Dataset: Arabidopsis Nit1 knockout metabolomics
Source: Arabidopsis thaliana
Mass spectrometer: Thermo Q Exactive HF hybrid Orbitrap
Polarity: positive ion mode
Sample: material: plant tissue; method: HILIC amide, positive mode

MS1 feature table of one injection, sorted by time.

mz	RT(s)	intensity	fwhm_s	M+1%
472.1612	369	2.0e6	5	25
561.2198	369	1.7e6	3	28
61.0529	369	8.6e5	2	-
587.1744	369	1.3e6	2	29
566.2452	369	1.2e6	2	27
471.1437	369	1.1e6	3	-
146.1653	369	8.5e5	3	-
417.1331	370	1.5e6	2	-
502.1714	370	1.8e6	5	27
118.0864	370	1.7e6	9	6
497.0900	370	1.3e6	2	18
310.1652	370	1.1e6	3	29
214.0803	370	8.1e5	4	-
120.1021	370	2.0e6	2	-
270.1551	371	8.8e5	3	-
413.1027	371	3.3e6	2	-
608.1592	371	2.6e6	1	-
239.1125	372	1.3e6	3	-
245.1317	372	8.7e5	2	-
374.1448	373	3.7e6	3	19
159.1242	373	9.4e5	6	-
422.1624	373	2.2e6	4	-
86.0603	373	1.2e6	7	-
152.0377	374	4.0e6	4	-
67.2054	374	1.8e6	3	-
98.2789	374	1.7e6	3	-
114.0915	374	4.0e6	5	-
395.1121	374	3.0e6	4	-
98.0288	374	2.2e6	4	-
65.1292	374	2.0e6	4	-
98.0308	374	1.8e6	4	-
98.2771	374	1.7e6	4	-
65.1302	374	8.8e5	4	-
138.0222	374	8.1e5	5	-
195.3133	375	3.3e6	5	-
381.8438	375	2.0e6	5	-
195.3090	375	4.6e6	3	-
199.4604	375	4.3e6	5	-
192.7535	375	3.9e6	5	-
196.8233	375	3.7e6	3	-
373.1826	375	3.6e6	3	-
215.0867	375	2.8e6	5	-
393.2635	375	2.4e6	2	-
388.9960	375	2.3e6	3	-
400.7409	375	2.1e6	4	-
87.0683	375	4.4e6	4	-
118.0652	377	2.0e6	3	-
196.0383	377	1.2e6	1	-
88.0758	378	6.9e6	4	-
239.1126	378	5.0e6	3	-
364.1241	378	1.4e6	2	-
145.0497	378	1.3e6	3	-
192.7504	378	1.3e6	2	-
199.4636	378	1.2e6	2	-
283.1325	378	8.6e5	10	-
196.1177	378	9.2e5	3	-
308.1575	379	2.0e6	2	-
473.2021	379	1.0e6	2	-
150.0551	379	5.7e6	3	8
168.0657	380	3.2e6	3	8
507.1645	380	1.7e6	3	31
326.1271	380	1.4e6	3	-
164.1283	380	1.2e6	4	-
151.0789	380	5.2e6	3	7
313.1318	380	4.0e6	3	16
146.0635	380	3.1e6	6	-
517.2033	380	1.7e6	2	-
299.1274	380	1.3e6	5	-
487.1927	381	7.1e6	2	22
216.0857	381	4.8e6	26	-
215.1505	381	4.6e6	3	-
118.0652	381	2.2e6	5	-
232.1199	381	1.1e6	4	-
508.1887	381	1.0e6	3	-
210.0795	381	9.7e5	4	-
400.1575	381	1.2e6	2	-
152.0568	382	6.5e6	2	6
347.1137	382	6.2e6	2	12
255.1125	382	3.3e6	9	-
408.1154	382	3.0e6	2	20
205.1008	382	3.0e6	2	-
84.0445	382	1.3e6	12	-
92.0370	382	9.2e5	3	-
231.1340	382	9.1e5	3	-
88.0758	382	7.4e6	24	-
413.1026	382	7.0e6	8	14
608.1594	382	5.2e6	8	26
207.1381	382	1.6e6	2	12
102.1279	382	1.6e6	12	-
236.0177	382	1.4e6	10	-
180.1020	382	1.3e6	3	-
156.1133	382	1.2e6	15	-
473.2023	382	1.1e6	3	29
483.1648	383	2.7e6	3	20
506.2235	383	1.0e6	2	23
316.1471	383	8.6e5	3	34
619.2768	383	4.4e6	4	39
814.3335	383	3.2e6	4	47
210.0876	383	1.5e6	3	11
492.2445	383	9.1e5	5	-
403.1173	383	8.8e5	2	-
374.2026	384	1.1e6	3	-
104.1071	385	4.0e6	10	-
218.0459	385	3.3e6	16	-
150.1127	385	1.8e6	4	-
144.9823	385	1.1e6	15	-
199.1887	385	1.2e6	30	-
385.1068	385	1.0e6	3	-
158.0813	385	9.3e5	17	-
235.0235	385	9.1e5	10	-
116.0707	385	9.0e5	4	-
350.0875	385	8.5e5	2	-
130.0500	386	1.3e6	11	-
207.0691	386	1.2e6	2	-
611.1612	386	3.4e6	3	33
358.1500	386	3.4e6	4	20
340.1609	386	3.0e6	3	11
502.1713	386	1.6e6	3	26
158.1177	386	1.6e6	2	-
492.2085	386	9.9e5	2	24
76.0758	387	5.1e6	3	3
207.0654	387	1.7e6	3	14
391.0911	387	1.1e6	3	18
443.1600	388	2.4e6	3	20
118.0653	388	1.8e6	3	-
231.1706	388	1.4e6	4	14
76.0758	388	1.9e6	2	-
660.1535	389	1.2e6	2	32
102.1279	389	1.2e6	2	-
318.1628	389	8.2e5	3	29
266.1026	390	9.3e5	3	15
288.1081	390	3.1e6	3	14
359.2184	390	1.2e6	2	16
480.1691	390	1.1e6	3	31
255.1585	390	1.0e6	2	-
483.1648	390	8.8e5	3	25
302.1496	391	1.2e6	4	39
146.0636	391	3.4e6	11	-
130.0976	391	3.4e6	4	5
490.2289	391	9.5e5	3	33
518.2603	391	8.5e5	2	18
203.2233	392	2.9e6	3	9
358.2076	392	2.0e6	2	-
335.1317	392	1.7e6	2	15
330.1762	392	1.1e6	4	14
92.0370	392	9.2e5	4	-
351.1056	392	8.1e5	2	13
290.1978	392	1.1e6	2	-
391.0906	392	3.3e6	2	18
160.1333	392	2.2e6	5	9
375.1167	392	1.5e6	2	-
249.0873	392	9.7e5	3	15
464.1683	393	9.3e5	5	21
442.2188	393	5.4e6	2	23
285.1481	393	2.3e6	2	12
441.1792	393	2.2e6	2	23
118.0652	393	1.9e6	3	-
181.0530	393	1.4e6	6	-
539.1768	394	3.3e6	2	20
73.0649	394	1.5e6	3	-
700.2821	394	1.0e6	3	37
193.1260	394	9.8e5	2	-
532.0744	394	8.0e5	4	-
96.0809	394	6.3e6	2	5
184.1156	394	5.1e6	2	10
381.1404	394	4.9e6	2	17
138.1278	394	3.4e6	2	9
118.0864	394	3.2e6	25	-
185.1235	394	3.0e6	2	10
136.1122	394	2.9e6	2	10
103.5382	394	1.9e6	2	-
170.1000	394	1.3e6	2	-
103.5405	394	1.2e6	2	-
63.0258	394	1.1e6	2	-
134.0965	394	1.1e6	2	-
110.0965	394	1.1e6	2	-
63.0269	394	8.0e5	2	-
234.0983	395	2.7e6	3	10
202.1262	396	7.3e6	10	12
443.2980	397	5.1e6	2	22
402.1400	397	1.2e6	2	16
369.1083	397	8.9e5	4	28
358.1500	397	4.7e6	4	17
179.1068	397	3.6e6	3	11
163.1119	397	1.4e6	4	-
105.0700	397	1.0e6	3	9
222.0433	397	8.9e5	2	-
441.1032	398	2.5e6	3	25
355.1180	398	1.7e6	4	16
198.0874	398	9.9e5	3	-
490.1925	398	8.5e5	4	31
161.0632	399	3.5e6	2	-
524.1772	399	2.9e6	5	26
199.0635	399	2.4e6	3	6
130.0500	399	2.2e6	11	6
176.0742	399	2.1e6	2	8
84.9114	399	1.4e6	7	-
84.0445	399	1.3e6	12	-
132.0843	399	1.1e6	2	-
130.0864	399	1.1e6	2	-
111.0918	399	1.1e6	10	-
276.0982	399	9.3e5	2	-
183.0290	399	8.9e5	2	-
386.1813	399	8.7e5	5	21
358.1137	399	8.1e5	6	-
231.1705	399	8.0e5	4	-
100.0758	399	6.4e6	3	-
146.0602	399	5.4e6	2	10
145.1085	399	4.3e6	3	6
352.1607	399	2.7e6	2	-
240.0717	399	2.1e6	2	6
362.1086	399	1.9e6	2	-
210.0612	399	1.6e6	3	-
153.0759	399	1.5e6	2	-
240.1015	399	1.4e6	5	8
185.0446	399	1.3e6	2	-
386.1450	399	1.3e6	2	19
170.1177	399	1.2e6	6	-
147.0765	399	1.1e6	3	-
741.2245	399	1.1e6	2	-
265.1121	400	3.3e6	4	13
240.1457	400	2.0e6	2	12
191.0851	400	1.0e6	3	-
91.0290	400	8.8e5	2	-
332.1343	400	3.9e6	2	12
431.0016	400	2.8e6	2	14
302.1495	400	1.2e6	3	34
548.2135	400	1.0e6	2	36
471.1766	400	9.8e5	3	22
328.1969	400	9.4e5	2	-
378.1399	400	8.2e5	2	-
100.0758	401	6.9e6	1	-
74.0965	401	2.8e6	7	-
234.0198	401	1.4e6	4	-
104.1071	401	1.3e6	14	-
212.1284	401	3.6e6	2	8
424.2115	401	3.3e6	2	19
230.1524	401	2.1e6	2	-
183.1494	401	1.2e6	2	-
146.0635	401	3.6e6	15	7
438.2272	401	3.0e6	2	22
191.1432	401	1.1e6	3	-
158.1177	401	8.5e5	3	-
287.2082	401	8.0e5	2	-
210.0797	402	5.9e6	3	7
339.1191	402	3.4e6	2	14
255.1376	402	3.2e6	2	-
384.1770	402	2.5e6	2	18
352.1536	402	1.5e6	2	-
254.1173	402	1.3e6	3	-
113.1074	402	1.0e6	20	-
248.0355	402	9.1e5	3	-
377.0749	402	8.8e5	2	-
95.0605	403	4.8e6	3	4
276.1381	403	2.9e6	2	11
144.0788	403	1.7e6	2	-
114.0914	403	1.7e6	1	-
343.0429	403	1.3e6	2	-
87.0918	403	9.8e5	12	-
267.1110	403	9.5e5	4	-
160.0759	403	9.3e5	2	-
74.0965	403	3.1e6	3	-
385.1068	403	9.8e5	2	18
100.0758	404	7.1e6	6	-
112.8958	404	1.4e6	4	-
158.0272	404	5.0e6	5	8
181.0376	404	4.3e6	2	-
129.1387	404	1.6e6	8	10
321.0950	404	8.2e5	4	-
88.0758	405	5.3e6	7	-
169.0739	405	5.2e6	2	7
132.1214	405	4.0e6	3	2
74.0965	405	3.0e6	9	-
188.0708	405	2.6e6	2	13
124.9228	405	1.4e6	1	-
396.1505	405	1.0e6	2	-
72.0809	405	8.2e5	7	-
603.2038	405	8.0e5	3	37
118.0652	405	1.8e6	17	-
243.0533	405	9.7e5	2	-
506.2060	406	2.1e6	3	25
325.9597	406	1.1e6	2	-
103.0544	406	1.1e6	2	-
409.9212	406	9.9e5	2	-
273.0486	406	9.2e5	3	-
241.9982	406	6.6e6	2	10
121.0842	406	1.0e6	2	-
317.1549	406	3.9e6	2	36
380.2184	406	1.9e6	3	19
76.0758	406	1.9e6	2	-
156.0422	406	1.2e6	7	-
137.0632	407	1.6e6	1	-
560.2345	407	1.0e6	2	27
581.1639	407	8.7e5	2	31
299.1163	408	2.3e6	3	15
100.0758	409	4.6e6	5	-
123.9280	409	1.2e6	4	-
79.9898	410	1.0e6	6	-
163.0901	410	9.6e5	3	-
443.0954	411	8.9e5	3	-
160.1082	412	6.1e6	3	5
123.9279	412	2.0e6	5	-
100.0758	412	3.5e6	3	-
260.1874	412	8.0e5	2	-
208.0139	413	4.2e6	3	6
182.0580	413	2.7e6	3	12
144.1021	413	1.8e6	3	9
556.0151	413	4.3e6	3	18
86.0965	413	2.1e6	3	4
518.0592	413	2.0e6	3	22
400.1461	413	1.6e6	3	16
242.0615	413	1.6e6	3	10
122.9192	413	1.4e6	5	-
238.0932	413	1.1e6	3	-
438.1023	413	9.2e5	3	20
254.0434	414	1.4e6	10	-
201.0890	414	1.0e6	13	8
100.0758	415	2.8e6	1	-
207.8895	415	1.5e6	8	-
79.9898	415	1.2e6	7	-
240.0821	415	9.9e5	14	-
626.6932	416	3.0e6	6	10
294.8435	416	3.0e6	7	-
710.6550	416	1.9e6	6	17
794.6162	416	1.4e6	4	33
72.7102	416	1.1e6	7	-
546.7284	416	1.0e6	6	-
878.5774	416	9.0e5	6	46
378.8048	416	8.0e5	5	-
100.0758	416	3.2e6	2	-
126.9209	416	1.3e6	8	-
462.7664	416	1.1e6	7	-
234.1257	416	1.4e6	12	-
229.0662	417	1.3e6	3	13
184.0196	417	9.8e5	14	-
354.1187	418	1.6e6	3	20
74.0965	418	3.5e6	2	-
130.0864	418	9.4e5	2	-
100.0758	419	5.8e6	3	-
196.1809	419	5.5e6	2	12
146.0636	419	4.5e6	4	-
146.1653	420	7.2e6	5	-
88.0758	420	5.1e6	5	-
74.0965	420	3.8e6	4	6
130.0864	420	3.5e6	2	5
188.1106	420	2.0e6	17	12
147.0475	420	1.5e6	3	-
164.0741	420	1.2e6	3	-
133.0682	421	1.3e6	3	-
353.1710	421	1.0e6	3	20
273.1214	421	9.9e5	3	-
282.1780	421	2.2e6	3	11
126.1367	422	2.4e6	3	-
291.2344	422	1.6e6	3	14
128.1402	422	1.1e6	3	-
266.2232	422	8.2e5	2	-
217.1185	422	9.4e5	4	-
146.1653	422	6.3e6	3	-
261.1561	422	1.7e6	3	7
222.1967	422	1.6e6	2	-
113.1074	422	1.0e6	16	-
100.0758	423	6.0e6	14	-
87.0918	423	8.5e5	32	-
146.0636	424	4.7e6	10	-
133.1053	424	4.2e6	2	2
208.0139	424	3.9e6	2	6
128.1462	424	2.3e6	2	-
171.1129	424	1.1e6	3	-
84.0445	424	1.1e6	7	-
441.1793	424	2.2e6	2	18
290.0640	426	1.5e6	3	9
84.0445	426	8.8e5	7	-
74.0965	427	3.5e6	6	-
332.1343	427	2.4e6	7	-
194.1178	427	8.9e5	4	-
354.1188	427	5.9e6	3	17
392.0747	427	1.6e6	3	15
207.0654	427	1.3e6	3	10
74.0602	427	9.0e5	12	-
321.0950	428	4.2e6	3	12
461.1061	428	8.8e5	2	19
440.1768	428	8.7e5	3	-
146.1653	429	6.3e6	8	-
102.1279	429	8.2e5	29	-
129.1215	429	5.3e6	4	7
208.1811	429	3.9e6	2	12
307.0794	429	1.0e6	3	9
342.1413	430	2.8e6	3	14
180.0881	430	1.1e6	3	-
252.2073	431	5.6e6	2	14
131.1293	431	2.7e6	15	-
326.1447	431	2.5e6	3	13
380.0971	431	1.6e6	3	14
118.0653	431	1.5e6	13	-
396.1770	431	1.4e6	2	20
374.1450	431	8.6e5	2	17
347.0744	431	8.2e5	2	12
118.0864	431	6.5e6	2	-
793.3300	431	1.2e6	3	42
74.0602	431	8.8e5	3	-
